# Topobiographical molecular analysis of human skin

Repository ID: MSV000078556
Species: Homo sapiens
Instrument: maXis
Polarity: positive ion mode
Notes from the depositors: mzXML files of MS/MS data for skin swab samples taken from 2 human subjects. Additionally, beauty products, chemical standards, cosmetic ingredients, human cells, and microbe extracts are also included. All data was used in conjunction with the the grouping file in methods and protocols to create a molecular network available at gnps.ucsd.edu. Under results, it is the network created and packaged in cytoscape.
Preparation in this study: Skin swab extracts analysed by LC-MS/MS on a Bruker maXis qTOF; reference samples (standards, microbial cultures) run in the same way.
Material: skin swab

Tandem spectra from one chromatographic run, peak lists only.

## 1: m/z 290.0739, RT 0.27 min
strong (>30%): 200.0438 290.0762
medium (5-30%): 98.9732 110.9743 145.0483 155.0273 158.9995 170.0352 182.0356 191.0372 201.0489 209.0486 219.0150 281.0632

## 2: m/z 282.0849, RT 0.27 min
strong (>30%): 192.0538
medium (5-30%): 102.0281 109.0315 136.0249 145.0469 161.0294 162.0472 167.0174 183.0491 185.0266 193.0553 203.0394 280.1359 282.0859

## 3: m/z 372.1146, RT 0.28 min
strong (>30%): 192.0546 282.0863
medium (5-30%): 127.0385 155.0184 156.0176 158.9955 183.0497 184.0499 185.0266 193.0589 245.0459 273.0801 281.0695 283.0884

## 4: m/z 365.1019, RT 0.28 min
strong (>30%): 365.1057
medium (5-30%): 127.0402 161.0285 187.0813 192.0544 203.0511 272.0692 273.0795 274.0850 281.0727
weak (<5%): 128.0259 176.0423 349.1614 363.0657

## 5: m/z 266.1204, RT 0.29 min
strong (>30%): 122.0694 248.1113 266.1216
medium (5-30%): 104.1028 136.0204 144.0508 145.0483 156.0756 178.0475 192.0549 200.0422 202.0617 212.0887 249.1144

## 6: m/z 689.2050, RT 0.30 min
strong (>30%): 527.1575 689.2096
medium (5-30%): 174.0446 185.0374 227.0372 347.0902 365.1024 366.1039 509.1475 528.1612 529.1648 597.1884 597.6912 598.1890

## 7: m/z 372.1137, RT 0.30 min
strong (>30%): 192.0548 281.0707 282.0852
medium (5-30%): 118.0296 127.0368 183.0529 184.0503 191.0364 193.0586 203.0392 265.0779 273.0788 274.0779 283.0871

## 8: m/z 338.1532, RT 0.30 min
strong (>30%): 203.0499 254.1115 320.1464 321.1391 338.1554
medium (5-30%): 112.0382 114.0518 115.0856 157.0080 176.0995 200.0398 290.0800 302.1344 303.1173

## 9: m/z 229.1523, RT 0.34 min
strong (>30%): 229.1539
medium (5-30%): 142.0852 149.0576
weak (<5%): 98.0591 105.0328 114.0542 124.0743 127.1141 130.0486 141.1007 163.0440 184.1055 209.1501 227.0875

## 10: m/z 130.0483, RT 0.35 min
strong (>30%): 130.0501
medium (5-30%): 110.9758 111.0156 112.0849 128.0738 128.1058

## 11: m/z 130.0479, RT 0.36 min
strong (>30%): 130.0491
medium (5-30%): 101.0804 112.0870 113.9592 119.0425 121.0531 128.0359 128.1043
weak (<5%): 111.0061 113.0906 114.0521 128.0661

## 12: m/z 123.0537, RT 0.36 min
strong (>30%): 123.0542
medium (5-30%): 82.0477 94.0686 97.0625 104.0725 106.0267 107.0661 107.0877 121.0393 121.0990

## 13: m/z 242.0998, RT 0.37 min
strong (>30%): 113.0336 196.0965 242.1019
medium (5-30%): 123.0663 141.0937 152.0702 167.1105 197.1028 205.0672 207.0433 208.0343 208.1404 231.0780 240.0855

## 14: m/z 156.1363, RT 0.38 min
strong (>30%): 156.1385
medium (5-30%): 97.0615 111.0030 124.0783 125.0380 128.0177 128.0348 133.0318 139.0004 139.0747 141.0181 141.0493 141.0866 154.0543

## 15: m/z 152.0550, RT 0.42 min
strong (>30%): 135.0289 152.0567
medium (5-30%): 93.0340 106.0881 110.0326 111.0847 112.9660 118.0468 119.0360 119.0533 128.0595 128.9836 148.0156 150.0615

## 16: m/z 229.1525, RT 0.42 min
strong (>30%): 229.1546
medium (5-30%): 142.0853 149.0607
weak (<5%): 105.0333 114.0517 150.0594 152.0611 167.0689 168.0757 194.0856 208.0257 209.0904 211.0942 227.0877

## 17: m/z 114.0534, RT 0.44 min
strong (>30%): 114.0542
medium (5-30%): 94.0299 112.0381

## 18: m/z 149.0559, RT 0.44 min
strong (>30%): 105.0330 149.0583
medium (5-30%): 103.0406 110.0144 118.0230 119.0533 124.0241 127.0199 128.0280 128.0595 130.0084 131.0681 147.0430 147.0882

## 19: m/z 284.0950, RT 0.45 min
strong (>30%): 152.0557
medium (5-30%): 111.0072 111.0428 135.0804 153.0373 188.0608 200.0066 213.0508 216.0678 235.0570 242.0519 257.0151 265.1378 265.2499

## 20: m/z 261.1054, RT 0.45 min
strong (>30%): 261.1074
medium (5-30%): 110.0624 130.0447 144.9740 163.0033 168.0647 206.9545 207.0546 209.0773 225.1446 227.0882 245.1114 247.1106 259.2561

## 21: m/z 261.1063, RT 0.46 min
strong (>30%): 261.1079
medium (5-30%): 112.9891 113.0568 131.9767 137.0563 145.0458 147.0761 157.0231 167.0719 226.0225 226.0628 227.0937 227.1602 228.9401

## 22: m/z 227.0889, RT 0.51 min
strong (>30%): 167.0697 177.0538 209.0788 227.0895
medium (5-30%): 123.0421 134.0347 137.0581 149.0585 168.0732 178.0589 209.1525 210.0831
weak (<5%): 121.0648 140.0446

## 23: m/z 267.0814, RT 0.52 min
strong (>30%): 267.0829
medium (5-30%): 132.0429 147.0447 161.1127 172.9980 189.0053 195.0580 201.9880 208.0550 209.1942 243.9982 248.0553 258.0775 265.1400

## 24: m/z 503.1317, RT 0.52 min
strong (>30%): 503.1350
medium (5-30%): 119.0511 177.0141 193.0915 227.0902 256.0375 257.0650 257.1005 260.0493 261.1088 271.0518 325.0886 341.0839 360.1157

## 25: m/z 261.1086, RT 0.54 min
strong (>30%): 209.0790 261.1093
medium (5-30%): 103.0529 113.0347 131.0466 139.1170 167.0708 221.0972 222.0560 227.0899 227.1641 228.0988 240.0643 259.0864

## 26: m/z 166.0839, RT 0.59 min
strong (>30%): 120.0800 166.0854
medium (5-30%): 103.0528 106.0347 121.0823 125.9846 149.0586 164.0799
weak (<5%): 107.0512 135.0480 137.0609 151.0936 153.0500

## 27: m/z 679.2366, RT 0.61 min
strong (>30%): 337.1038 365.1344
medium (5-30%): 106.0329 175.0414 225.0256 243.0975 262.9393 265.1005 326.0379 338.1023 343.1470 366.1387 485.5799 659.0969

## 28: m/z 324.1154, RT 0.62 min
strong (>30%): 192.0760
medium (5-30%): 150.0665 193.0779 285.2766 324.1176
weak (<5%): 137.1333 267.2659 303.2863

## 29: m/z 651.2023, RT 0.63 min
strong (>30%): 337.1049
medium (5-30%): 225.1568 261.0343 307.1636 335.1787 338.1038 365.1398 369.9924 373.1080 376.9774 395.0302 449.0339 457.1549 475.4820

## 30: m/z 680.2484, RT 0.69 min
strong (>30%): 337.1066 365.1339
medium (5-30%): 106.0349 138.0638 164.0815 244.1011 301.0927 338.1077 339.0997 364.1265 366.1371 367.1393 492.5751 503.1194

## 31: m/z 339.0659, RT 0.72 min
strong (>30%): 337.1034
medium (5-30%): 197.0815 339.0662
weak (<5%): 157.0456 237.9985 244.9683 256.1012 273.0838 297.9166 337.1862

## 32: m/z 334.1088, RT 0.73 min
strong (>30%): 149.0594 155.0329
medium (5-30%): 105.0337 106.0353 137.0202 150.0609 315.1248 319.0997
weak (<5%): 138.0263 151.0374 151.0604 157.0482 250.0698 293.1590

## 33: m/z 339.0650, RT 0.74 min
strong (>30%): 337.1038
medium (5-30%): 339.0667
weak (<5%): 141.0535 198.0853 208.0573 257.2466 292.9924 337.1919

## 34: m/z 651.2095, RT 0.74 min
strong (>30%): 337.1048
medium (5-30%): 181.0827 194.9915 307.1600 336.0575 338.1057 339.0676 339.1089 365.1353 366.1550 386.0290 503.1192 562.0880 571.1078

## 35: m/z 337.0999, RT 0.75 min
strong (>30%): 337.1038
weak (<5%): 113.0506 147.0377 155.0341 178.0634 217.0862 219.0150 219.1062 246.0464 257.9853 266.0596 273.0085 305.2189 330.6708

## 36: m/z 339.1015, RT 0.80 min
strong (>30%): 337.1013
medium (5-30%): 163.0743 226.0463 258.0231 339.0982
weak (<5%): 127.0378 166.0532 167.0682 197.0371 209.0504 237.0209 239.0853 261.0595 297.0625

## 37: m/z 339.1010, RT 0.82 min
strong (>30%): 337.1018
medium (5-30%): 105.0340 339.1027
weak (<5%): 93.0569 163.0236 165.0172 178.9956 187.0615 197.0707 233.0792 265.0613 278.1169 287.0871 301.1474

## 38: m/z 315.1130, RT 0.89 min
strong (>30%): 149.0587
medium (5-30%): 105.0315 120.0816 150.0619 193.1607 224.0482 236.0946 256.0345 271.0179 286.0507
weak (<5%): 134.0985 151.0672 163.0795 290.0458

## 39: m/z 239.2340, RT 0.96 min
strong (>30%): 105.0330 163.0755
medium (5-30%): 95.0448 97.1007 105.0666 109.1030 110.1021 155.0934 161.0976 165.0761 167.0771 181.0817 219.0534 237.0577

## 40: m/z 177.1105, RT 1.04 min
strong (>30%): 97.0642 141.0900
medium (5-30%): 98.0688 99.0835 120.0511 123.0799 125.0047 127.0222 139.0395 142.0936 158.0008
weak (<5%): 76.9328 106.9918 121.0968

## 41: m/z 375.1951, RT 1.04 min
strong (>30%): 199.0920
medium (5-30%): 105.0322 127.0446 133.0891 137.0656 149.0571 172.9903 181.0844 205.8748 251.0800 273.1101 297.1210 355.1465 357.0749

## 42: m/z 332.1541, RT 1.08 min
strong (>30%): 149.0589
medium (5-30%): 105.0331 106.0369 150.0623 180.0828 199.0969
weak (<5%): 131.0603 171.0245 173.0663 201.0795 257.0283 257.2514 304.0843 317.0117

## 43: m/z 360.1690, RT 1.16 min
strong (>30%): 163.0749
medium (5-30%): 105.0331 164.0784
weak (<5%): 106.0413 129.0490 162.8434 166.0814 181.0495 183.0668 188.9069 203.1566 223.1324 225.0938 317.1031

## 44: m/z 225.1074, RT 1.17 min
strong (>30%): 225.1087
medium (5-30%): 101.9436 139.0066 141.9565 145.9307 147.1146 159.9679 162.0629 172.9849 181.9575 207.0950 207.1346 209.1512 220.1341

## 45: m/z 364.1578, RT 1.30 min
strong (>30%): 124.0507 167.0703 168.0737
medium (5-30%): 106.0401 107.0461 121.1078 122.0328 158.9975 163.0733 164.0807 169.0178 243.0894 301.1132 318.0459

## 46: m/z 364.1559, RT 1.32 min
strong (>30%): 106.0390 163.0744 167.0703
medium (5-30%): 140.0447 160.9842 164.0764 168.0706 189.8538 203.0265 236.0947 305.0208 315.0534 329.0602 360.1236

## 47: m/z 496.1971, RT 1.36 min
strong (>30%): 167.0690 337.1024
medium (5-30%): 125.0513 133.0501 163.0694 183.1019 197.0289 226.9891 261.1106 294.1087 329.0348 338.1080 365.1380 481.1298

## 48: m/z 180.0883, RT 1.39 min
strong (>30%): 143.1048 171.0847 180.0909
medium (5-30%): 100.0335 109.0384 118.0450 125.0945 136.0942 144.1096 165.0920 168.0889 171.1462 172.0864 175.1645

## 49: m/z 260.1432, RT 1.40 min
strong (>30%): 180.0902
medium (5-30%): 107.0828 108.0897 121.0682 125.0972 143.1073 171.0834 181.0519 181.0883 199.0654 217.0725 243.0293 245.0719 258.2480

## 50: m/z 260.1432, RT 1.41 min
strong (>30%): 180.0899
medium (5-30%): 107.0813 143.1053 144.0614 162.0779 171.0845 181.0512 182.0817 199.0618 217.0755 235.0832 241.0721 243.0316 260.1427

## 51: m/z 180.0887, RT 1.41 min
strong (>30%): 143.1049 171.0833 180.0897
medium (5-30%): 107.0832 108.9933 125.0974 131.0031 139.9645 141.9573 143.1388 144.0632 144.1083 165.0860 175.0277

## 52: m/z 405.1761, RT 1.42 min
strong (>30%): 199.0624 217.0709 245.0681 263.0784 359.1735
medium (5-30%): 105.0346 111.0117 123.0097 137.0257 181.0512 219.0674 246.0672 264.0803 341.1637

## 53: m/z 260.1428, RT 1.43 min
strong (>30%): 180.0894
medium (5-30%): 125.0943 143.1041 171.0851 181.0735 199.0616 217.0733 243.0317 245.0697 251.1396
weak (<5%): 127.0086 181.0497 200.0674 258.2456

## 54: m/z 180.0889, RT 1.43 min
strong (>30%): 143.1058 171.0851 180.0887
medium (5-30%): 107.0853 115.0355 127.0489 144.0561 144.1090 155.0327 159.0299 159.0850 162.0784 172.0865 177.0378

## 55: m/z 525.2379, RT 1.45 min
strong (>30%): 365.1351
medium (5-30%): 139.0418 163.0540 263.0647 295.0989 306.0943 333.0389 337.1038 339.0121 348.1401 366.1413 367.0606 505.1319
weak (<5%): 200.0712

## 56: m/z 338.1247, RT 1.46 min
strong (>30%): 150.0640 180.0890 181.0816 183.0962 206.0910
medium (5-30%): 123.0760 138.9808 149.0607 207.0902 215.0373 240.8995 249.1022 258.1126 267.0362

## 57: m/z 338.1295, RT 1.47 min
strong (>30%): 183.0979 206.0923
medium (5-30%): 144.9979 150.0636 151.0716 155.9761 179.0709 180.0959 181.0844 184.1040 207.0989 233.1103 248.0942 248.8702

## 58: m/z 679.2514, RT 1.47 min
strong (>30%): 337.1031 365.1345 366.1378
medium (5-30%): 163.0846 304.0042 338.1008 339.1221 361.1617 367.1399 368.1510 434.1275 506.5094 515.0375 523.9235

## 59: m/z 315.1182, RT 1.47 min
strong (>30%): 105.0330 149.0585
medium (5-30%): 98.9529 115.0548 150.0658 157.0814 175.1122 177.0897 183.1046 209.0937 256.0090 281.0658 287.9976 312.0573

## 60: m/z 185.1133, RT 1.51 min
strong (>30%): 183.0987
medium (5-30%): 97.9679 105.0341 107.0857 111.0827 123.0453 125.0603 131.0511 140.0416 151.0815 155.0712 160.0749 165.0882 167.0695
